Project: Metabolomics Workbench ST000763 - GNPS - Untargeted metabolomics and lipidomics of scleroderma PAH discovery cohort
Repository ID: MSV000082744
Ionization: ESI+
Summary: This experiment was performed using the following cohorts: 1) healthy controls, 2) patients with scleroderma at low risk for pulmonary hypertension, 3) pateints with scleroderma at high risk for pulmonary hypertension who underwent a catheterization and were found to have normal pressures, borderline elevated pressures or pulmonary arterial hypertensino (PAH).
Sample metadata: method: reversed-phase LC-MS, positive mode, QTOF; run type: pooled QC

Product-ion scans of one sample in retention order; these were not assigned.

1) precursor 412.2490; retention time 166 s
83.088	6
88.111	9
100.113	94
133.063	9
325.286	11
412.250	100

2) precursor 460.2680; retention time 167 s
100.113	11
119.085	62
133.067	12
135.078	22
281.123	6
281.149	12
415.205	100

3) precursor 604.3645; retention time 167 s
74.098	25
119.090	1
129.056	1
235.146	1
323.277	2
324.281	3
397.200	1
531.267	7
531.298	2
544.381	2
559.278	2
604.363	100

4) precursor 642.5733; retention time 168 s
89.060	2
133.088	3
177.111	1
245.228	7
256.262	2
263.236	8
281.247	34
299.258	7
299.297	2
317.268	15
326.306	2
361.238	2
362.235	3
402.327	2
415.260	1
479.259	2
522.376	7
560.369	2
561.491	2
579.496	3
593.474	2
625.488	12
642.564	100

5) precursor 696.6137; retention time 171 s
59.064	2
83.087	1
100.113	15
184.074	1
281.249	3
299.257	1
309.279	4
317.267	2
355.216	1
579.490	1
581.545	4
636.356	2
636.460	10
637.296	1
679.503	2
696.615	100

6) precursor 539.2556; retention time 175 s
107.048	2
131.085	7
141.069	1
144.056	2
145.066	2
159.080	21
175.014	6
184.070	1
231.079	11
253.125	2
287.134	1
418.973	1
479.206	1
483.170	2
483.196	13
504.427	2
522.429	4
539.256	100

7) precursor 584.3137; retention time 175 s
131.086	3
159.080	23
219.174	4
231.080	5
253.122	4
483.196	13
539.257	81
549.455	3
567.456	10
584.317	100

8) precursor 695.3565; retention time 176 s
59.063	6
59.074	1
100.111	1
355.210	2
531.255	1
579.536	2
580.543	18
635.318	1
635.394	3
635.434	4
635.466	15
637.376	5
659.457	1
678.498	1
695.360	100

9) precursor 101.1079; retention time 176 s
55.057	7
56.061	12
59.064	28
84.092	18
101.111	100

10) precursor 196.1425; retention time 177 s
69.963	6
71.939	8
89.058	7
110.984	5
112.050	13
113.950	100
154.097	5
154.977	94
196.142	29

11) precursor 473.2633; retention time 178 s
59.064	14
88.076	10
88.113	18
412.933	4
473.265	100

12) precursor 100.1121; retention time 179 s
55.058	100
83.088	84
100.114	81

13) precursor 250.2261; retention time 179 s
100.110	5
124.088	29
125.102	6
166.061	14
166.094	3
166.135	50
193.169	7
208.139	8
208.176	46
208.186	18
215.135	7
250.226	100

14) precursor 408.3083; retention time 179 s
81.022	11
88.115	3
94.027	5
108.042	5
133.087	5
136.075	3
149.024	34
165.017	5
167.036	6
192.130	4
195.124	9
206.154	4
220.163	7
221.177	35
222.180	9
248.166	6
249.169	6
250.177	68
266.177	24
279.156	11
325.155	4
362.295	13
362.318	8
391.284	28
391.340	9
406.296	19
408.307	100

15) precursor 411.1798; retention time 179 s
59.066	8
105.073	20
133.065	78
272.881	16
286.863	33
310.179	35
352.172	9
392.824	10
411.185	100

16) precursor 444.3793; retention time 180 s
59.064	37
100.115	2
185.122	3
199.082	2
219.121	2
311.286	2
324.238	6
340.008	2
361.257	2
371.196	2
381.377	3
390.379	2
399.254	8
409.373	2
427.306	2
427.344	2
427.368	2
444.380	100

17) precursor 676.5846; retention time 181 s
100.113	17
132.143	2
557.171	5
616.177	53
616.396	4
616.437	4
616.453	3
676.592	100

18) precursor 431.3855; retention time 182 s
59.059	51
81.072	51
83.086	32
88.114	49
101.118	7
121.057	8
121.103	39
129.053	16
163.146	9
165.090	9
173.123	28
173.131	18
198.187	40
209.148	20
226.185	21
228.198	85
244.187	22
244.193	64
285.143	36
348.240	52
371.162	27
413.342	100
431.382	50

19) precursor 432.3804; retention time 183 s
88.115	7
100.113	4
119.086	47
133.088	5
135.079	25
281.144	18
351.334	5
415.215	100
415.264	14

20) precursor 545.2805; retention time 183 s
119.085	5
165.028	5
183.041	17
229.003	30
321.240	6
379.100	6
379.110	5
397.202	6
435.170	100
545.288	56

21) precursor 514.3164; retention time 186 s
100.112	13
100.130	2
119.083	10
123.111	3
135.083	2
303.143	4
415.213	11
457.186	6
514.320	100

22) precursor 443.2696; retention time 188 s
309.210	40
323.225	100
383.246	21
383.281	5
443.263	56

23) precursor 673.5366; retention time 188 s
329.243	100
367.281	19
389.263	5
613.500	5
673.533	63

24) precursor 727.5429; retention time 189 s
309.210	14
323.225	8
383.249	6
443.267	18
607.494	11
667.516	100
727.539	10

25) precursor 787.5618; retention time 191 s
309.211	13
383.247	5
401.261	4
443.263	100
635.498	4
667.517	6
727.540	29
787.558	93

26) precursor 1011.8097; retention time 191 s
309.208	5
667.519	100
727.542	13
1011.812	96

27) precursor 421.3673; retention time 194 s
113.000	11
169.026	53
257.001	4
326.041	2
338.203	4
339.204	7
421.365	100

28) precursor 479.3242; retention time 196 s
59.063	31
88.075	5
88.113	26
89.115	5
358.952	3
419.028	2
419.188	2
443.297	1
479.325	100

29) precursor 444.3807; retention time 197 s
59.064	44
100.113	3
323.222	4
324.229	10
381.368	3
384.254	3
399.247	6
409.372	5
427.308	3
444.380	100

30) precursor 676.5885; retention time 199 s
100.113	17
557.161	5
577.477	3
616.177	59
616.426	6
616.449	5
676.586	100

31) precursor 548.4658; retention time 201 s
119.086	27
133.065	7
251.200	6
263.129	8
279.233	4
307.119	6
397.203	12
531.276	100
531.444	18
548.461	29

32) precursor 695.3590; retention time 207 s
59.062	7
304.968	3
580.533	25
635.216	3
635.436	4
635.463	4
695.365	100

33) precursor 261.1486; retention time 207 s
54.986	5
98.976	100
99.978	28
100.112	7
140.006	21
141.005	34
141.038	11
158.996	30
159.032	33
159.993	15
160.038	27
170.116	13
200.050	10
201.050	10
201.061	14
219.049	11
220.054	14
220.089	18

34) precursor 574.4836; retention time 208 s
163.143	4
277.220	15
279.234	12
369.320	5
473.369	9
515.305	6
521.426	6
539.449	9
557.462	75
574.476	100

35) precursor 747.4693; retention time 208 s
177.095	15
438.210	5
506.195	45
548.304	6
562.245	29
562.267	16
600.274	7
618.318	100
674.385	41
687.398	5
729.526	13
730.300	6
730.442	26
747.469	65

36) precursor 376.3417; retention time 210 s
57.075	13
71.090	8
83.088	7
88.077	2
88.113	12
89.057	22
89.067	5
95.091	14
99.114	10
100.117	5
133.085	45
177.127	6
183.213	31
255.965	34
256.965	49
315.291	25
316.003	17
341.298	26
341.320	51
359.309	40
376.336	100

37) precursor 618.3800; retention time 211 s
88.078	4
88.113	23
119.084	2
133.065	1
397.204	4
531.276	14
558.183	1
559.170	2
573.326	4
618.379	100

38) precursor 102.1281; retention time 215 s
58.069	8
60.048	65
60.085	16
74.099	6
102.129	100

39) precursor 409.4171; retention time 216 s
100.113	8
149.023	100
150.027	48
167.037	13
168.034	6
280.164	11
391.355	8
392.287	56

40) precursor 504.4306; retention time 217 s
59.062	5
88.076	4
88.114	5
100.109	6
164.080	7
165.090	5
187.146	4
337.211	8
428.366	100
446.376	47
504.429	51
